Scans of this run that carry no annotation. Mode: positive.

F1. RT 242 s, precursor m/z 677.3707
89.0591 = 127; 133.0844 = 163; 177.1105 = 130; 219.1217 = 47; 239.1487 = 75; 283.1711 = 41; 305.1555 = 36; 327.1974 = 62;
424.1866 = 39; 437.2396 = 58; 674.3517 = 258; 674.8538 = 159; 675.3564 = 69; 677.3649 = 999

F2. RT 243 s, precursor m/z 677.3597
89.0597 = 170; 111.0444 = 31; 133.0852 = 159; 177.1154 = 72; 217.1007 = 25; 305.1585 = 34; 349.1837 = 54; 419.2270 = 22;
481.2615 = 51; 525.2847 = 36; 666.8734 = 26; 674.3550 = 111; 674.8609 = 118; 677.3641 = 999

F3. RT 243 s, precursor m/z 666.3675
89.0576 = 315; 133.0856 = 522; 177.1115 = 217; 261.1279 = 127; 302.1488 = 999; 303.1516 = 518; 362.2052 = 121; 393.2074 = 181;
437.2313 = 242; 465.2149 = 360; 466.2175 = 143; 622.0352 = 217; 663.3506 = 262; 664.3528 = 215

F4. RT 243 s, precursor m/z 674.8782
89.0585 = 575; 133.0856 = 999; 177.1124 = 486; 217.1078 = 258; 305.1553 = 260; 327.2005 = 248; 349.1841 = 283; 371.2252 = 244;
382.1529 = 226; 437.2332 = 345; 525.2858 = 204; 569.3159 = 329; 666.3691 = 349; 666.8789 = 331

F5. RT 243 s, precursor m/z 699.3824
89.0608 = 90; 133.0847 = 271; 177.1131 = 83; 221.1353 = 69; 229.1561 = 50; 239.1489 = 79; 287.1493 = 50; 305.1615 = 51;
644.0182 = 86; 688.8957 = 51; 696.3673 = 153; 696.8711 = 82; 697.3779 = 79; 699.3795 = 999

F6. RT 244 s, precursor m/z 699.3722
87.0425 = 33; 89.0595 = 106; 133.0858 = 163; 177.1110 = 77; 331.1746 = 31; 349.1817 = 47; 393.2077 = 39; 437.2302 = 37;
481.2584 = 30; 688.8853 = 34; 696.3662 = 134; 696.8746 = 88; 697.3746 = 42; 699.3774 = 999

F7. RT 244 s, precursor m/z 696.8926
89.0596 = 410; 133.0862 = 999; 177.1125 = 535; 221.1371 = 217; 239.1449 = 129; 261.1296 = 118; 303.1726 = 150; 305.1562 = 210;
349.1798 = 255; 437.2364 = 179; 463.2536 = 119; 688.3832 = 494; 688.8992 = 138; 689.3878 = 125

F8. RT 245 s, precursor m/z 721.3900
89.0606 = 117; 133.0857 = 391; 175.0930 = 82; 177.1106 = 251; 305.1591 = 158; 375.2000 = 80; 393.2164 = 85; 455.2555 = 78;
463.2522 = 103; 710.9107 = 123; 718.3776 = 121; 718.8941 = 282; 719.4167 = 79; 721.3931 = 999

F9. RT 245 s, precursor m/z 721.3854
87.0420 = 46; 89.0596 = 86; 133.0859 = 176; 177.1096 = 60; 261.1282 = 41; 393.2113 = 57; 437.2402 = 41; 481.2609 = 45;
710.3947 = 74; 710.8936 = 40; 718.3822 = 114; 718.8847 = 88; 719.3880 = 46; 721.3906 = 999

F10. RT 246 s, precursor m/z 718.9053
89.0583 = 386; 133.0858 = 999; 177.1105 = 704; 199.0948 = 165; 217.1017 = 149; 243.1184 = 209; 261.1315 = 182; 305.1633 = 238;
331.1805 = 178; 349.1859 = 192; 393.2085 = 154; 481.2561 = 187; 710.3975 = 173; 710.9070 = 182

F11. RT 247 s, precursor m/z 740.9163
89.0586 = 765; 95.0501 = 220; 133.0862 = 999; 134.0888 = 222; 177.1107 = 647; 195.1234 = 164; 221.1355 = 230; 261.1344 = 307;
349.1811 = 334; 393.2097 = 180; 481.2675 = 245; 732.4019 = 267; 732.9189 = 315; 733.4250 = 253

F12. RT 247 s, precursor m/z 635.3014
72.0797 = 59; 86.0973 = 121; 180.1038 = 65; 199.1817 = 139; 200.1845 = 79; 227.1773 = 280; 230.1180 = 75; 326.2452 = 212;
343.1646 = 999; 344.1697 = 375; 466.2343 = 77; 510.2270 = 151; 511.2339 = 82; 635.3105 = 241

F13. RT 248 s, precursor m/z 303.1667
81.0563 = 58; 96.0801 = 177; 106.0663 = 114; 110.0960 = 107; 120.0819 = 208; 121.0853 = 175; 124.0744 = 370; 134.0961 = 52;
136.1131 = 66; 138.0909 = 376; 141.0199 = 39; 162.0882 = 44; 180.1012 = 999; 181.1021 = 76

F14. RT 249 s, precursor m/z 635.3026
136.0754 = 41; 159.0888 = 51; 199.1797 = 79; 227.1765 = 78; 303.1634 = 35; 323.1421 = 35; 326.2440 = 47; 343.1656 = 999;
344.1715 = 269; 467.2546 = 36; 510.2231 = 70; 511.2299 = 119; 512.2292 = 37; 635.3066 = 209

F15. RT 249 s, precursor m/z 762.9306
89.0600 = 419; 133.0850 = 999; 175.0947 = 162; 177.1110 = 904; 208.1172 = 173; 283.1660 = 189; 444.1572 = 173; 732.4172 = 186;
751.9555 = 216; 754.4304 = 364; 754.9269 = 359; 755.4368 = 165; 760.3809 = 216; 762.9371 = 216

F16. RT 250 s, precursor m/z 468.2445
110.0706 = 70; 156.0758 = 91; 271.1430 = 46; 283.1391 = 40; 285.1579 = 187; 343.1636 = 183; 344.1715 = 999; 345.1730 = 226;
346.1815 = 43; 468.2451 = 82

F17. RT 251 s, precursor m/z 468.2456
86.0959 = 34; 110.0698 = 73; 156.0775 = 38; 166.0862 = 55; 180.1007 = 39; 271.1444 = 59; 285.1595 = 172; 286.1654 = 41;
343.1629 = 152; 344.1721 = 999; 345.1753 = 307; 346.1787 = 49; 468.2479 = 47

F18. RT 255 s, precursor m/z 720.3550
133.0860 = 62; 166.0862 = 54; 180.1004 = 50; 181.0487 = 59; 423.2536 = 49; 472.2079 = 839; 473.1670 = 48; 473.2123 = 321;
474.2086 = 99; 475.2212 = 65; 526.1663 = 50; 595.2759 = 102; 596.2808 = 138; 720.3610 = 999

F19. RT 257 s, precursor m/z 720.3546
472.2077 = 999; 473.2104 = 253; 474.2125 = 74; 595.2802 = 83; 596.2792 = 102; 597.2934 = 41; 598.2943 = 31; 720.3597 = 566

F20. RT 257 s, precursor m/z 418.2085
86.0955 = 40; 110.0729 = 34; 120.0811 = 108; 188.0697 = 32; 235.1214 = 97; 249.1376 = 39; 279.1068 = 31; 294.1353 = 999;
295.1392 = 169; 296.1467 = 37

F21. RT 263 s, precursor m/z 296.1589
90.9782 = 110; 96.0805 = 151; 106.0685 = 137; 109.1052 = 80; 110.0573 = 247; 120.0815 = 74; 124.0751 = 999; 125.0817 = 386;
136.0731 = 196; 164.0695 = 111; 180.1001 = 89; 225.1383 = 186; 284.1503 = 96; 285.1590 = 281

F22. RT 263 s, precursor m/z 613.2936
120.0800 = 60; 202.0825 = 119; 321.1588 = 81; 325.1522 = 175; 344.1699 = 61; 365.1479 = 902; 366.1482 = 431; 367.1668 = 83;
446.2494 = 85; 468.2386 = 78; 490.2290 = 292; 491.2337 = 123; 492.2524 = 67; 613.3003 = 999

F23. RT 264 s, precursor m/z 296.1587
96.0798 = 290; 110.0589 = 379; 124.0744 = 999; 125.0814 = 641; 126.0897 = 201; 136.0742 = 210; 164.0705 = 243; 180.1027 = 165;
211.1227 = 302; 225.1357 = 191; 270.1355 = 210; 271.1433 = 214; 283.1439 = 249; 285.1595 = 673

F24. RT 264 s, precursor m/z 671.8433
136.0790 = 59; 199.1478 = 109; 491.2498 = 117; 491.7580 = 57; 512.2127 = 63; 514.2176 = 57; 546.2450 = 90; 573.2822 = 125;
629.2670 = 57; 635.2826 = 999; 636.2819 = 284; 637.2935 = 209; 638.3018 = 108; 651.2560 = 61

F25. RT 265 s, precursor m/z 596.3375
343.1646 = 468; 344.1709 = 999; 345.1722 = 398; 346.1758 = 51; 468.2473 = 179; 469.2537 = 143; 470.2588 = 41; 593.3295 = 220;
594.3334 = 80

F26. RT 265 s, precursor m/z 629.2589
343.1647 = 497; 344.1659 = 207; 365.1490 = 138; 381.1093 = 336; 382.1128 = 135; 399.1221 = 309; 400.1305 = 223; 505.1924 = 182;
506.1968 = 947; 507.1985 = 403; 591.3171 = 309; 592.3188 = 131; 613.2923 = 152; 629.2636 = 999

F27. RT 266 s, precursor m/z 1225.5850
591.3160 = 441; 592.3181 = 276; 593.3152 = 118; 594.3392 = 73; 613.3017 = 444; 614.3035 = 208; 629.2656 = 90; 631.2726 = 84;
635.2808 = 999; 636.2849 = 319; 637.2851 = 181; 638.2894 = 113; 1221.5720 = 62; 1225.5852 = 124

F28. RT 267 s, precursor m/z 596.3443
343.1647 = 464; 344.1702 = 999; 345.1726 = 486; 346.1763 = 62; 468.2461 = 167; 469.2537 = 148; 470.2610 = 106; 593.3275 = 259;
594.3333 = 89

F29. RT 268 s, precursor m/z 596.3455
343.1646 = 487; 344.1706 = 999; 345.1727 = 472; 346.1754 = 63; 468.2468 = 162; 469.2548 = 129; 470.2632 = 97; 593.3290 = 236;
594.3333 = 76

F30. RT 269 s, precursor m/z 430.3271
100.0739 = 56; 110.0621 = 25; 116.0703 = 23; 121.0635 = 23; 128.0694 = 394; 129.0742 = 22; 140.1060 = 48; 147.1137 = 23;
159.1154 = 19; 161.1314 = 72; 255.2101 = 59; 273.2207 = 60; 412.3187 = 23; 430.3313 = 999

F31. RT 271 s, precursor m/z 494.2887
396.3250 = 446; 397.3286 = 130; 414.3354 = 999; 415.3399 = 269; 416.3443 = 33; 494.2929 = 80

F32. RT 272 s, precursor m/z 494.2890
396.3253 = 455; 397.3282 = 118; 414.3371 = 999; 415.3380 = 265; 416.3424 = 55

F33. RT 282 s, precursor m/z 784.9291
199.1790 = 209; 227.1751 = 642; 228.1775 = 158; 326.2438 = 999; 327.2465 = 235; 362.2082 = 136; 397.3167 = 226; 425.3107 = 439;
426.3123 = 161; 489.3075 = 166; 572.7830 = 161; 588.3779 = 410; 589.3805 = 156; 784.9350 = 545

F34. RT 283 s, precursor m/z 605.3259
180.1009 = 999; 181.1081 = 52; 182.0802 = 89; 301.1570 = 46; 303.1697 = 529; 304.1805 = 33; 317.1543 = 41; 357.1780 = 224;
358.1913 = 74; 361.1908 = 32; 484.2416 = 84; 605.3261 = 49

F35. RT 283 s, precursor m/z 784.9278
199.1787 = 268; 227.1755 = 674; 326.2438 = 999; 327.2495 = 209; 425.3114 = 595; 426.3165 = 185; 475.2908 = 172; 489.3068 = 223;
560.3799 = 219; 572.7780 = 200; 588.3746 = 648; 589.3837 = 276; 672.3493 = 181; 784.9304 = 678

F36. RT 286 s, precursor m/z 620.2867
309.9515 = 54; 331.9523 = 73; 351.9637 = 58; 393.9717 = 145; 413.9773 = 78; 415.9724 = 195; 416.9603 = 54; 455.9893 = 130;
457.9866 = 59; 475.9961 = 179; 477.9908 = 442; 540.0047 = 999; 541.0082 = 126; 558.0160 = 349

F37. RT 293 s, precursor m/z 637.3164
89.0602 = 64; 120.0800 = 60; 180.1018 = 999; 181.1049 = 67; 289.1520 = 79; 302.1630 = 89; 303.1683 = 119; 305.1051 = 98;
344.1732 = 174; 347.1602 = 263; 398.2057 = 95; 468.2403 = 114; 512.2374 = 63; 514.2160 = 89

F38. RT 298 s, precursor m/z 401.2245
121.0874 = 78; 124.0738 = 139; 148.1111 = 180; 166.0858 = 679; 167.0899 = 128; 180.1013 = 999; 181.1025 = 114; 254.1499 = 184;
276.1429 = 112; 303.1696 = 309; 342.1901 = 78; 374.2079 = 126; 387.2150 = 585; 388.2172 = 144

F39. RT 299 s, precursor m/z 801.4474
148.1101 = 90; 180.1010 = 262; 209.1272 = 195; 303.1714 = 807; 304.1756 = 252; 374.2076 = 157; 387.2135 = 187; 388.2178 = 66;
499.2900 = 295; 500.2969 = 102; 511.2903 = 999; 512.2923 = 223; 676.3664 = 132; 677.3685 = 71

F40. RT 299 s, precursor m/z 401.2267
124.0742 = 145; 148.1110 = 308; 166.0849 = 964; 167.0903 = 123; 180.1002 = 999; 181.1060 = 77; 232.1569 = 102; 254.1494 = 180;
276.1464 = 448; 303.1689 = 254; 374.2009 = 337; 375.2073 = 110; 387.2147 = 539; 388.2204 = 162

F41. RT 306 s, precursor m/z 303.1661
124.0761 = 334; 180.1011 = 147; 202.1226 = 130; 213.1021 = 213; 214.1099 = 145; 215.1201 = 329; 215.1538 = 167; 226.1226 = 143;
227.1161 = 175; 228.1253 = 298; 229.1307 = 145; 230.1444 = 147; 243.1479 = 999; 244.1530 = 132

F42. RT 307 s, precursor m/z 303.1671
106.0644 = 136; 120.0797 = 132; 124.0756 = 138; 138.0915 = 170; 148.0745 = 214; 213.1014 = 275; 214.1080 = 146; 215.1168 = 457;
215.1517 = 165; 228.1242 = 258; 229.1341 = 196; 230.1407 = 249; 243.1492 = 999; 244.1516 = 131

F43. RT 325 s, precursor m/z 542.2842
162.1115 = 999; 163.1133 = 113; 339.1767 = 32; 381.1872 = 48; 483.2163 = 125

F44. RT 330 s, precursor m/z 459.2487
121.0620 = 41; 139.0791 = 42; 162.1117 = 999; 163.1125 = 92; 215.1081 = 52; 252.1433 = 54; 298.1457 = 112; 316.1605 = 68;
400.1786 = 156

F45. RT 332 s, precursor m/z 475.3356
123.0544 = 65; 299.1990 = 103; 299.7814 = 52; 327.1935 = 91; 475.3398 = 999

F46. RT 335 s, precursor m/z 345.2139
146.0587 = 419; 147.0561 = 195; 161.0704 = 171; 170.0584 = 184; 184.0753 = 393; 185.0735 = 169; 198.0906 = 129; 199.0863 = 130;
205.0599 = 130; 216.0627 = 116; 219.0748 = 135; 284.2001 = 341; 285.1969 = 999; 286.2029 = 170

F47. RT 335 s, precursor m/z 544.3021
131.0833 = 55; 157.0231 = 65; 162.1108 = 999; 163.1101 = 162; 180.1034 = 218; 197.0794 = 69; 253.1364 = 55; 267.1480 = 62;
357.1856 = 62; 358.1883 = 55; 416.1938 = 88; 418.2093 = 69; 475.3314 = 74; 485.2392 = 74

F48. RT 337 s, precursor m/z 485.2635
103.0384 = 47; 162.1111 = 999; 163.1133 = 110; 180.1045 = 30; 324.1566 = 62; 342.1798 = 48; 426.1938 = 117

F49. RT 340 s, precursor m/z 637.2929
224.0651 = 402; 313.1491 = 223; 315.1681 = 97; 335.1341 = 999; 336.1358 = 192; 337.1502 = 177; 347.1308 = 451; 348.1430 = 140;
349.1429 = 94; 389.1395 = 118; 455.2249 = 69; 617.3074 = 85; 635.2938 = 87; 637.2992 = 190

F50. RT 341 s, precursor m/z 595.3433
124.0749 = 50; 180.1012 = 999; 181.1049 = 115; 303.1693 = 387; 304.1733 = 73; 343.1642 = 35; 344.1718 = 31; 470.2639 = 41

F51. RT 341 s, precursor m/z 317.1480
124.0752 = 168; 138.0899 = 206; 145.1001 = 55; 162.0923 = 59; 180.0998 = 999; 181.1029 = 137; 182.1073 = 45; 204.0319 = 267;
206.0470 = 231; 222.0428 = 112; 223.0452 = 49; 224.0553 = 109; 240.0567 = 66; 242.0629 = 51

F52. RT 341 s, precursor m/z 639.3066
212.0665 = 128; 224.0652 = 466; 225.0658 = 103; 313.1516 = 256; 335.1336 = 999; 336.1341 = 191; 337.1504 = 275; 338.1595 = 105;
347.1316 = 441; 348.1373 = 172; 387.1342 = 111; 512.2194 = 100; 637.2991 = 350; 639.3097 = 186

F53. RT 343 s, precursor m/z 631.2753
180.1006 = 183; 329.1174 = 646; 341.1160 = 162; 347.1291 = 678; 348.1306 = 135; 359.1296 = 112; 365.1374 = 339; 366.1402 = 96;
452.1855 = 219; 506.1947 = 160; 507.1990 = 100; 508.2115 = 437; 509.2123 = 227; 631.2800 = 999

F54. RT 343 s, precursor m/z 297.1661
110.0598 = 178; 124.0741 = 245; 125.0823 = 427; 126.0905 = 376; 131.0719 = 785; 132.0796 = 139; 136.0761 = 168; 140.0782 = 139;
154.0747 = 649; 164.0687 = 279; 166.0855 = 987; 179.0928 = 142; 180.1014 = 999; 271.1447 = 133

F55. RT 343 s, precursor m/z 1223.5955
313.1418 = 15; 615.3176 = 397; 616.3224 = 52; 617.3038 = 25; 631.2830 = 317; 632.2863 = 120; 633.2963 = 41; 637.2977 = 400;
638.3002 = 49; 659.2758 = 27; 1223.6113 = 999

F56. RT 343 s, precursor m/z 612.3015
180.1011 = 131; 202.0833 = 90; 303.1697 = 327; 304.1738 = 97; 313.1516 = 999; 314.1554 = 87; 325.1521 = 598; 326.1546 = 88;
468.2476 = 56; 490.2311 = 133; 508.2107 = 33

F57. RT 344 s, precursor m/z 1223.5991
615.3193 = 310; 616.3209 = 104; 629.2907 = 26; 631.2781 = 221; 632.2875 = 114; 637.2990 = 325; 638.3013 = 46; 639.3112 = 36;
1223.6090 = 999

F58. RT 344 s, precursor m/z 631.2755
180.1032 = 122; 329.1163 = 773; 330.1201 = 155; 341.1325 = 82; 347.1270 = 617; 348.1326 = 153; 359.1275 = 91; 365.1394 = 333;
452.1825 = 163; 506.1927 = 189; 507.1996 = 82; 508.2124 = 331; 509.2292 = 82; 631.2798 = 999

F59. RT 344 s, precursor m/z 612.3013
180.1024 = 80; 202.0840 = 97; 303.1689 = 227; 304.1696 = 32; 313.1518 = 999; 314.1542 = 130; 325.1521 = 728; 326.1564 = 93;
468.2506 = 34; 490.2313 = 124; 508.2116 = 41; 609.3408 = 46

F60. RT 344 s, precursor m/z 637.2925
180.1019 = 84; 224.0641 = 335; 313.1490 = 208; 335.1336 = 999; 336.1380 = 173; 347.1325 = 376; 348.1394 = 93; 387.1306 = 108;
388.1358 = 64; 389.1437 = 62; 512.2150 = 63; 617.2917 = 72; 618.2956 = 63; 637.2990 = 454

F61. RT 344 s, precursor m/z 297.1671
110.0596 = 119; 124.0751 = 149; 125.0824 = 388; 126.0897 = 288; 131.0717 = 670; 132.0793 = 134; 140.0752 = 95; 154.0740 = 732;
164.0697 = 265; 166.0857 = 999; 179.0953 = 102; 180.1016 = 792; 271.1426 = 100; 285.1590 = 98

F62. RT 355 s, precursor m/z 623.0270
289.9431 = 48; 351.9581 = 65; 393.9721 = 160; 413.9762 = 89; 415.9725 = 122; 455.9880 = 119; 457.9823 = 55; 475.9942 = 145;
477.9932 = 248; 540.0068 = 999; 541.0042 = 94; 558.0185 = 278; 559.0189 = 46; 623.0322 = 940

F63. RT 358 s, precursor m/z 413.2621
107.0855 = 51; 134.1062 = 45; 145.1014 = 52; 209.0778 = 70; 355.2620 = 47; 396.1499 = 43; 413.2636 = 999

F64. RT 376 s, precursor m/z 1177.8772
357.2781 = 859; 358.2817 = 207; 375.2897 = 414; 376.2930 = 106; 393.2972 = 73; 767.5809 = 112; 768.5867 = 57; 785.5927 = 999;
786.5979 = 506; 787.5970 = 141; 788.6074 = 35

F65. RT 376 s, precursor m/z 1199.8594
415.2809 = 874; 416.2847 = 218; 433.2927 = 52; 807.5750 = 999; 808.5793 = 493; 809.5823 = 165

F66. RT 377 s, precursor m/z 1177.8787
357.2778 = 740; 358.2802 = 169; 375.2894 = 236; 376.3068 = 74; 377.2892 = 63; 744.3927 = 62; 767.5789 = 213; 768.5897 = 63;
785.5915 = 999; 786.5295 = 62; 786.6020 = 602; 787.5976 = 208; 1175.6090 = 55

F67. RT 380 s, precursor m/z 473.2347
69.0701 = 265; 80.9473 = 448; 123.0395 = 339; 227.1272 = 232; 415.2783 = 448; 429.2248 = 261; 435.2456 = 412; 437.2685 = 746;
471.3048 = 269; 473.2400 = 999

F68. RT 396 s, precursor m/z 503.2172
113.0615 = 59; 229.2060 = 43; 264.1069 = 46; 294.0990 = 56; 309.1082 = 50; 314.1221 = 127; 364.1682 = 128; 365.1178 = 46;
367.1614 = 101; 382.1830 = 999; 383.1856 = 370; 485.2087 = 147; 486.2131 = 74; 501.3156 = 56

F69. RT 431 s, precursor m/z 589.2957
137.0578 = 69; 164.9185 = 138; 180.1006 = 999; 181.0944 = 62; 297.1184 = 61; 299.1353 = 617; 300.1400 = 118; 301.1539 = 977;
302.1577 = 212; 303.1691 = 256; 345.1754 = 51; 464.2178 = 53; 465.2185 = 49; 466.2295 = 107

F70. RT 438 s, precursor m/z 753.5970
135.1156 = 57; 149.1316 = 86; 163.1480 = 53; 177.1629 = 70; 191.1800 = 38; 195.1370 = 111; 209.1526 = 55; 249.1840 = 63;
263.1998 = 85; 323.2725 = 113; 341.2827 = 185; 359.2934 = 999; 360.2967 = 251; 361.2993 = 40

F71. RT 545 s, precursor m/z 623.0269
269.9366 = 69; 287.9486 = 83; 331.9519 = 121; 351.9574 = 133; 393.9726 = 182; 413.9786 = 83; 415.9738 = 115; 455.9866 = 154;
475.9937 = 133; 477.9902 = 417; 540.0074 = 999; 541.0060 = 93; 558.0161 = 345; 623.0334 = 902

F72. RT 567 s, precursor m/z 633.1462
123.0406 = 62; 158.9627 = 66; 165.0493 = 40; 193.0814 = 53; 221.0769 = 37; 226.9507 = 74; 237.1089 = 48; 249.1137 = 39;
275.1207 = 42; 294.8676 = 45; 346.8032 = 46; 362.0426 = 43; 633.1505 = 999

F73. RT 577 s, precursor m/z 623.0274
183.0603 = 69; 251.1256 = 69; 253.1049 = 59; 393.9675 = 111; 413.9818 = 70; 415.9767 = 63; 455.9854 = 91; 457.9770 = 71;
475.9969 = 160; 477.9949 = 240; 540.0047 = 756; 541.0048 = 64; 558.0172 = 214; 623.0343 = 999

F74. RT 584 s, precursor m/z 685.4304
90.9762 = 89; 123.0403 = 110; 179.1068 = 82; 193.0782 = 72; 209.0793 = 123; 216.9206 = 120; 226.9512 = 122; 237.1110 = 136;
280.8963 = 82; 295.1488 = 83; 339.1427 = 85; 391.1362 = 66; 438.2145 = 65; 685.4362 = 999

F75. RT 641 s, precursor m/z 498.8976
90.9762 = 173; 121.0620 = 65; 123.0402 = 134; 137.0558 = 127; 158.9631 = 486; 193.0842 = 62; 197.0791 = 61; 226.9503 = 999;
237.1080 = 163; 267.1186 = 68; 293.1350 = 59; 369.1896 = 59; 497.2336 = 153; 497.2688 = 187

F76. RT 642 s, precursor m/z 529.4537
64.9795 = 79; 90.9762 = 294; 123.0395 = 267; 158.9627 = 393; 179.0639 = 59; 191.0333 = 84; 193.0767 = 68; 200.9520 = 320;
211.0852 = 67; 216.9272 = 72; 226.9490 = 196; 237.1081 = 65; 527.4499 = 234; 529.4577 = 999

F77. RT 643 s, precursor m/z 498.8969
90.9761 = 98; 123.0411 = 135; 137.0548 = 82; 158.9640 = 274; 177.0883 = 79; 179.0654 = 77; 181.0807 = 101; 195.1022 = 100;
226.9506 = 999; 237.1094 = 108; 311.1487 = 76; 351.1748 = 95; 497.2430 = 114; 497.2686 = 201

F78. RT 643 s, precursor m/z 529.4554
90.9765 = 304; 121.0633 = 73; 123.0396 = 185; 137.0571 = 80; 151.0744 = 84; 158.9623 = 503; 179.0646 = 59; 190.9204 = 76;
191.0277 = 154; 200.9492 = 149; 226.9505 = 187; 377.2279 = 62; 527.4420 = 174; 529.4619 = 999

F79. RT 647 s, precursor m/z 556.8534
90.9758 = 372; 123.0403 = 398; 123.0777 = 182; 137.0546 = 250; 153.0536 = 182; 158.9626 = 980; 181.0908 = 187; 209.0818 = 218;
216.9202 = 587; 219.0958 = 190; 226.9518 = 999; 237.1093 = 222; 425.2230 = 211; 554.3072 = 178

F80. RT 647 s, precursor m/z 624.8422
200.9515 = 34; 209.0779 = 36; 216.9227 = 49; 226.9507 = 88; 295.1529 = 34; 477.9853 = 49; 540.0070 = 125; 558.0103 = 44;
622.0287 = 999; 623.0297 = 225

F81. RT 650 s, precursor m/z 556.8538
90.9771 = 606; 123.0401 = 493; 137.0574 = 360; 158.9624 = 924; 179.0656 = 360; 181.0818 = 389; 209.0770 = 376; 216.9232 = 867;
218.9196 = 311; 226.9496 = 999; 227.9580 = 207; 237.1118 = 303; 251.1260 = 401; 309.1673 = 222

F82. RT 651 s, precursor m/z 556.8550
80.9462 = 487; 90.9764 = 764; 123.0409 = 839; 158.9621 = 656; 179.0674 = 317; 195.0998 = 248; 197.0764 = 327; 200.9517 = 276;
209.0782 = 219; 211.0976 = 244; 216.9216 = 967; 226.9488 = 999; 237.1039 = 270; 253.1054 = 264

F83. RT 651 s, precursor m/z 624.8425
90.9766 = 35; 123.0420 = 34; 158.9646 = 51; 216.9256 = 69; 226.9513 = 143; 237.1120 = 46; 475.9887 = 31; 477.9891 = 48;
540.0084 = 137; 540.9988 = 34; 622.0305 = 999; 623.0363 = 165

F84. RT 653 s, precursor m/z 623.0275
123.0419 = 170; 158.9649 = 281; 216.9209 = 402; 218.9222 = 176; 226.9513 = 629; 263.1232 = 175; 413.9838 = 121; 415.9764 = 170;
455.9994 = 165; 477.9901 = 319; 540.0082 = 591; 558.0178 = 436; 621.4256 = 154; 623.0357 = 999

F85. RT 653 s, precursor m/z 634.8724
197.0791 = 67; 216.9232 = 153; 226.9516 = 999; 253.1413 = 102; 311.1412 = 68; 362.9251 = 197; 430.8350 = 91; 430.9078 = 123;
571.5067 = 66; 631.5354 = 117; 632.5296 = 131; 633.1506 = 73; 633.2940 = 92; 633.3417 = 65

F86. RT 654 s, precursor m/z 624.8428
83.0606 = 35; 123.0395 = 41; 137.0586 = 38; 158.9640 = 43; 200.9525 = 44; 216.9201 = 55; 218.9169 = 38; 226.9506 = 165;
477.9930 = 47; 539.9995 = 141; 622.0298 = 999; 623.0321 = 189

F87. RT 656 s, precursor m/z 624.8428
123.0416 = 40; 158.9631 = 71; 179.0685 = 59; 216.9221 = 90; 218.9194 = 68; 226.9502 = 112; 279.1231 = 39; 413.9799 = 45;
455.9845 = 38; 477.9885 = 44; 540.0060 = 115; 558.0114 = 40; 622.0272 = 999; 623.0339 = 141

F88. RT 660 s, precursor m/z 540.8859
123.0428 = 125; 158.9637 = 151; 181.0839 = 96; 195.0995 = 124; 200.9519 = 999; 221.1156 = 101; 226.9503 = 195; 237.1112 = 221;
251.1227 = 155; 295.1498 = 162; 336.9221 = 170; 351.1774 = 102; 538.5374 = 94; 539.2809 = 355

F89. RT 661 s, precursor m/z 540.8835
123.0418 = 180; 137.0554 = 111; 179.0677 = 98; 181.0818 = 201; 200.9518 = 999; 209.0758 = 159; 226.9518 = 207; 237.1104 = 126;
251.1248 = 117; 282.2749 = 122; 295.1491 = 81; 336.9272 = 193; 409.2243 = 82; 539.2781 = 246

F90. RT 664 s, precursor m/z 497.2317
80.9456 = 107; 90.9756 = 400; 123.0406 = 226; 158.9635 = 999; 181.0873 = 148; 197.0757 = 107; 226.9533 = 300; 237.1092 = 177;
251.1244 = 125; 263.1217 = 77; 295.1499 = 82; 318.7908 = 103; 336.7999 = 77; 495.2639 = 76

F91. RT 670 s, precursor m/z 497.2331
90.9756 = 496; 123.0407 = 250; 158.9633 = 999; 181.0801 = 188; 212.0997 = 84; 223.0925 = 90; 226.9508 = 513; 235.1345 = 99;
237.1083 = 174; 251.1214 = 106; 267.1212 = 98; 307.1141 = 87; 307.1542 = 76; 367.1707 = 125

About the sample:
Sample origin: Homo sapiens
MS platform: maXis
Material: feces
Clinical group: ulcerative colitis
Project: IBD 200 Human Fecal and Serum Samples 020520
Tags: human, fecal, IBD
